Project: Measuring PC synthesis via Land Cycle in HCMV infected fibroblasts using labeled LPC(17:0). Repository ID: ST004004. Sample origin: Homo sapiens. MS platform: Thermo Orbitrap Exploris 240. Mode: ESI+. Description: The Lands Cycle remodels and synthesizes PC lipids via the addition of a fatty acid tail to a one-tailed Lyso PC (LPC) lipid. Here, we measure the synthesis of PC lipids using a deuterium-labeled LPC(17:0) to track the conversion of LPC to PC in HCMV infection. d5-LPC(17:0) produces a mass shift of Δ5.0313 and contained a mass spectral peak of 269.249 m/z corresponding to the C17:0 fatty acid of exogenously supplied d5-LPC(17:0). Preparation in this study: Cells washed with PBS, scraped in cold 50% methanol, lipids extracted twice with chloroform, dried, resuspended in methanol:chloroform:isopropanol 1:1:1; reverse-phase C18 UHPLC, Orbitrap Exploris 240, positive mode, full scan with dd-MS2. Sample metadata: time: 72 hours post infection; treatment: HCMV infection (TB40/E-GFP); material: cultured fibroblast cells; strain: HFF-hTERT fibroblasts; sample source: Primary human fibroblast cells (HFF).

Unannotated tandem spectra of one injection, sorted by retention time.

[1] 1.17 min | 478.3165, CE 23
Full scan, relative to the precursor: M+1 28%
(66.956,63)
(75.962,59)
(175.100,50)
(202.089,100)
(232.286,56)
(273.811,58)

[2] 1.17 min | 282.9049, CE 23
(57.053,76)
(61.949,85)
(107.086,100)
(145.007,76)
(183.207,75)
(246.073,85)

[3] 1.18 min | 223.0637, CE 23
(65.081,14)
(72.954,14)
(83.880,13)
(105.143,13)
(223.064,100)

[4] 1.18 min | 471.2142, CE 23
(53.961,22)
(54.053,25)
(72.985,26)
(77.966,23)
(83.955,24)
(158.962,26)
(240.888,27)
(245.180,28)
(284.149,25)
(471.216,100)

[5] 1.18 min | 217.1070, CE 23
(74.082,17)
(103.914,18)
(155.070,41)
(217.106,100)

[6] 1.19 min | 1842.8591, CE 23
(191.467,60)
(199.427,57)
(202.089,100)
(296.976,59)
(304.953,56)
(418.627,54)
(529.803,59)
(541.994,55)
(929.672,65)
(1086.460,59)
(1364.399,62)
(1390.525,77)

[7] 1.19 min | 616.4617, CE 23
(84.924,89)
(184.851,89)
(203.051,100)
(320.960,89)
(413.361,100)
(489.793,91)

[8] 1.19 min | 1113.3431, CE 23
(152.246,93)
(340.773,88)
(356.370,100)
(469.794,100)

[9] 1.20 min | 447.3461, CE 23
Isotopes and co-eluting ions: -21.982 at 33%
(53.213,81)
(66.214,91)
(86.448,85)
(107.555,86)
(133.541,96)
(141.029,86)
(168.526,82)
(172.385,85)
(172.852,90)
(174.151,100)

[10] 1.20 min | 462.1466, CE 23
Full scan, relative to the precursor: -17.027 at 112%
(51.067,100)
(173.826,83)
(272.981,73)
(333.184,78)

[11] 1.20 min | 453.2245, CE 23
(81.992,27)
(104.022,35)
(163.167,29)
(167.048,30)
(251.929,33)
(300.745,30)
(301.236,30)
(331.048,33)
(453.225,100)

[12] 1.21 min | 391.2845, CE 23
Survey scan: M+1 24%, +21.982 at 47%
(51.257,90)
(59.449,91)
(69.366,79)
(74.710,98)
(82.163,100)
(84.950,88)
(89.567,78)
(96.775,87)
(131.012,83)
(154.719,84)

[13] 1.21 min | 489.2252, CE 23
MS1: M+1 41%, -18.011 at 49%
(52.894,7)
(81.886,8)
(342.228,7)
(400.986,9)
(460.754,8)
(481.519,8)
(489.225,100)

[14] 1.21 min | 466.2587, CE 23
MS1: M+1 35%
(51.019,81)
(53.909,73)
(63.050,76)
(65.925,84)
(145.919,100)
(156.990,69)
(393.740,75)

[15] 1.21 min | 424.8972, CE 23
(77.105,100)
(334.231,99)

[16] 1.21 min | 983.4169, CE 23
(176.975,79)
(425.366,82)
(549.950,100)
(637.428,92)
(720.863,91)

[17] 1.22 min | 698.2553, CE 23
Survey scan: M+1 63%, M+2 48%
(91.094,69)
(221.084,100)
(239.095,88)
(295.103,62)
(369.122,58)
(666.718,46)

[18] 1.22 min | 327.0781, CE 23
(174.980,27)
(175.210,24)
(198.793,28)
(202.090,37)
(283.326,22)
(287.223,26)
(327.078,100)

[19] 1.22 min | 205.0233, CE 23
(204.987,100)
(205.023,94)
(205.122,21)
(205.159,15)
(205.195,17)

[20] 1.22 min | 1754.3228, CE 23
(169.592,83)
(240.055,81)
(301.592,83)
(344.142,100)
(399.245,89)
(402.455,85)
(445.335,82)
(1158.035,93)

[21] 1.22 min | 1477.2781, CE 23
(267.871,92)
(284.724,90)
(433.856,83)
(1251.535,100)

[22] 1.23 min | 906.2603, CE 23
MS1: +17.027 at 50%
(103.998,35)
(179.945,41)
(202.089,64)
(278.929,43)
(350.109,35)
(359.026,35)
(390.163,42)
(429.089,100)
(492.027,35)
(560.948,41)
(815.058,39)

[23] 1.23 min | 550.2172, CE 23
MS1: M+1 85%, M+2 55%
(78.993,83)
(117.960,84)
(217.840,79)
(233.230,74)
(345.034,97)
(375.739,88)
(403.218,85)
(533.298,100)

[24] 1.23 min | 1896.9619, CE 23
(156.879,74)
(179.262,74)
(213.153,100)
(218.915,71)
(270.251,76)
(309.704,86)
(323.374,83)
(377.535,86)
(457.402,81)
(500.134,86)
(800.643,84)
(1847.105,81)

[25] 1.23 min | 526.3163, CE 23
(198.105,96)
(209.795,100)
(213.875,91)
(494.750,96)

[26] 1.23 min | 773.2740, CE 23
(107.966,96)
(115.723,90)
(169.730,93)
(407.519,98)
(508.214,100)
(761.423,93)

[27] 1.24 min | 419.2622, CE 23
(61.284,87)
(65.472,89)
(96.640,90)
(96.791,88)
(109.346,90)
(120.114,87)
(121.188,89)
(134.255,92)
(148.993,97)
(151.608,100)
(183.604,77)
(229.159,94)

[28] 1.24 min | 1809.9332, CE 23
(185.705,24)
(203.085,100)
(264.440,23)
(276.580,23)
(292.749,24)
(668.870,21)
(1110.784,25)
(1307.410,22)
(1403.850,20)
(1665.030,25)

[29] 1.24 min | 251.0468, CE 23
(101.053,12)
(105.901,11)
(127.879,12)
(135.081,15)
(251.047,100)

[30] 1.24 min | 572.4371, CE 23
(72.132,78)
(88.978,100)
(92.731,77)
(153.408,75)
(255.332,70)
(321.918,74)

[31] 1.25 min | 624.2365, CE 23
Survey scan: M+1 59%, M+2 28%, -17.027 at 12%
(88.978,81)
(89.965,68)
(127.155,67)
(128.041,64)
(142.936,73)
(239.096,100)
(295.102,96)
(500.682,76)
(547.972,71)

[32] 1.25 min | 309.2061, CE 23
(68.885,83)
(93.074,88)
(126.945,94)
(172.025,100)

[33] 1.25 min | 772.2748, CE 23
(80.948,100)
(91.862,46)
(98.972,62)
(107.948,54)
(147.031,63)
(239.096,70)
(295.103,90)
(382.911,56)
(439.046,77)

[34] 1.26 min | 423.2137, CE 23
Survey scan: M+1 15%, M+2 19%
(70.928,7)
(88.905,7)
(108.959,6)
(160.050,8)
(311.931,7)
(423.214,100)

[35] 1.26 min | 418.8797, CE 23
(66.909,84)
(99.985,82)
(117.111,100)
(158.032,92)
(257.298,82)
(403.826,84)
(410.984,72)

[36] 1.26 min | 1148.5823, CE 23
(144.420,97)
(149.715,78)
(149.756,85)
(168.886,74)
(314.752,98)
(562.233,100)

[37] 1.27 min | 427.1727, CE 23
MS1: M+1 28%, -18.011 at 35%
(55.904,13)
(88.978,14)
(118.044,13)
(252.245,14)
(427.173,100)

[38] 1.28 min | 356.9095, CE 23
(70.917,92)
(125.980,93)
(151.060,88)
(176.900,87)
(189.164,83)
(197.947,89)
(267.267,100)

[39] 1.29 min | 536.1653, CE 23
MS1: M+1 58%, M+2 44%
(269.300,21)
(273.748,22)
(276.323,19)
(281.051,21)
(299.061,100)
(379.359,22)
(415.037,37)
(503.103,40)

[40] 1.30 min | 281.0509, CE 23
(87.985,35)
(123.042,41)
(127.060,39)
(200.237,42)
(281.051,100)

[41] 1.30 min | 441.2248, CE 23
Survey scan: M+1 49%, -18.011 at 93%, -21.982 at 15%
(88.978,5)
(95.867,5)
(108.853,4)
(121.856,4)
(129.855,4)
(158.805,4)
(169.007,5)
(178.102,5)
(202.066,9)
(246.213,4)
(287.330,4)
(441.224,100)

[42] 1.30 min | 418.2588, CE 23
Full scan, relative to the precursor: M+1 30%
(50.437,78)
(51.043,75)
(53.256,66)
(57.178,100)
(98.275,74)
(106.342,75)
(110.415,70)
(133.484,71)
(324.629,76)

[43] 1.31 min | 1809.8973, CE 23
(162.870,76)
(166.483,74)
(167.012,71)
(203.382,83)
(275.800,81)
(302.047,83)
(396.697,74)
(549.237,86)
(615.727,72)
(681.605,98)
(1223.772,89)
(1426.121,84)
(1663.245,86)
(1789.816,88)
(1795.062,100)

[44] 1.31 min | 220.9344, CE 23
(88.938,19)
(90.977,100)
(152.825,18)

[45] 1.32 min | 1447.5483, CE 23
(161.930,86)
(200.248,76)
(244.889,93)
(341.235,87)
(800.680,100)
(907.816,89)

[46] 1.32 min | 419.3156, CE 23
(52.761,72)
(56.470,85)
(75.301,70)
(80.408,75)
(94.979,100)
(104.233,80)
(110.764,72)
(137.715,77)
(171.950,81)
(195.505,81)
(196.586,81)
(400.270,79)

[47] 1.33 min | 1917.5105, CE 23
(200.765,88)
(366.803,91)
(401.358,86)
(408.166,93)
(411.090,83)
(442.277,92)
(713.933,96)
(784.345,87)
(1665.133,100)
(1832.557,86)

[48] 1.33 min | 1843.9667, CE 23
(160.354,84)
(197.962,89)
(408.670,98)
(467.313,92)
(575.687,88)
(1675.639,100)
(1842.014,91)

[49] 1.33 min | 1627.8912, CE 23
(182.493,81)
(192.645,100)
(227.467,88)
(239.996,89)
(248.438,77)
(248.571,99)
(267.824,77)
(345.217,82)
(348.559,84)
(377.958,83)
(415.629,78)
(657.223,93)
(1453.181,97)

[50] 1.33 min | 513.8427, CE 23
(58.159,88)
(60.551,85)
(61.770,100)
(105.158,83)
(152.007,83)
(175.781,84)
(191.586,87)
(213.410,88)
(344.031,97)
(406.370,84)

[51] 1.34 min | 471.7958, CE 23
(314.111,100)
(365.014,85)
(392.709,85)

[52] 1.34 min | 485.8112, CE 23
(58.083,86)
(65.019,95)
(68.917,87)
(76.964,100)
(84.924,85)
(305.692,85)
(359.190,81)

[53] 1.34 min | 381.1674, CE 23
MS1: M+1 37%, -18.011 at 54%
(87.981,7)
(201.150,8)
(362.896,7)
(381.167,100)

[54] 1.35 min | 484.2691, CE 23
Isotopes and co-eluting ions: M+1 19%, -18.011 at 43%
(159.208,49)
(209.227,53)
(246.111,48)
(400.356,55)
(412.865,51)
(484.275,100)

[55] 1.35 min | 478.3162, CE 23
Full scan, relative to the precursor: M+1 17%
(101.050,96)
(119.023,86)
(201.898,84)
(239.004,77)
(261.903,82)
(331.815,93)
(387.213,100)
(433.529,88)

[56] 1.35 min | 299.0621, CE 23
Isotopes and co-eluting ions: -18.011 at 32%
(141.885,66)
(225.127,100)
(238.110,57)
(299.062,82)

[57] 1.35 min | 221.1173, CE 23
(74.077,6)
(90.977,27)
(117.037,5)
(137.923,5)
(152.811,6)
(168.080,5)
(221.117,100)

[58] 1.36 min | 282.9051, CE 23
(80.172,84)
(80.333,97)
(85.735,76)
(107.724,82)
(127.360,89)
(152.736,77)
(164.832,86)
(172.752,97)
(181.039,85)
(184.263,78)
(197.391,100)
(202.265,92)
(278.519,85)

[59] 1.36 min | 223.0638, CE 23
(66.002,18)
(85.085,14)
(223.063,100)

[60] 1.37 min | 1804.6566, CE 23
(201.946,80)
(417.399,79)
(421.460,85)
(461.551,95)
(480.859,78)
(1129.158,100)
(1200.066,91)
(1436.858,82)
(1440.418,85)
(1472.013,88)

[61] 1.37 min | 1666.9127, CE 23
(162.991,84)
(197.911,66)
(228.053,81)
(269.731,63)
(317.416,76)
(439.784,77)
(565.523,100)
(570.164,86)
(865.021,78)
(1292.774,68)

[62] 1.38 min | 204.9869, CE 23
(76.921,9)
(88.978,14)
(91.995,9)
(93.080,8)
(95.110,8)
(96.859,9)
(101.097,10)
(129.845,10)
(172.061,10)
(204.987,100)

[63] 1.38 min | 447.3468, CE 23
(55.036,75)
(64.097,83)
(111.890,77)
(112.999,96)
(119.938,100)
(186.805,79)
(236.746,75)
(258.984,85)
(299.695,85)

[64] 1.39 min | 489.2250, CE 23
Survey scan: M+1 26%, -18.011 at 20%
(128.898,7)
(210.921,8)
(418.994,9)
(484.342,8)
(489.225,100)

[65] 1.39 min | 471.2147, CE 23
(68.888,21)
(88.885,20)
(88.978,20)
(398.429,18)
(471.215,100)

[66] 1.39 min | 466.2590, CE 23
(55.245,74)
(59.849,84)
(91.180,72)
(96.813,75)
(101.317,82)
(261.457,80)
(316.841,92)
(368.410,100)

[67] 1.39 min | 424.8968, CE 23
(59.008,81)
(411.752,100)

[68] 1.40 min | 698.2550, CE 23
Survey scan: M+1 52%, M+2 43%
(76.897,46)
(239.094,100)
(295.103,63)
(369.121,84)

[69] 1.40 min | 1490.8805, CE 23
(170.119,79)
(351.220,90)
(356.070,90)
(412.393,83)
(426.195,83)
(808.127,100)
(819.028,88)
(860.010,98)
(1061.888,91)

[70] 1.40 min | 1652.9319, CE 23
(224.000,75)
(228.556,71)
(275.454,69)
(338.217,69)
(561.401,76)
(848.406,78)
(961.074,70)
(1000.435,79)
(1355.200,74)
(1639.761,100)

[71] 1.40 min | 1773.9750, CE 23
(167.693,98)
(195.005,87)
(221.836,93)
(245.792,100)
(260.694,95)
(262.338,92)
(264.108,98)
(922.645,93)

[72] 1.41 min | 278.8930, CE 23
(67.069,27)
(80.948,100)
(243.151,30)

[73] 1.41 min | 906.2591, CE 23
(167.140,40)
(199.013,41)
(245.940,39)
(296.147,47)
(296.996,45)
(355.071,74)
(359.029,55)
(366.857,43)
(429.088,100)
(671.864,46)

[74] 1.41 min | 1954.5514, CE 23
(275.398,81)
(478.583,85)
(584.497,83)
(634.018,91)
(1049.747,92)
(1401.947,100)
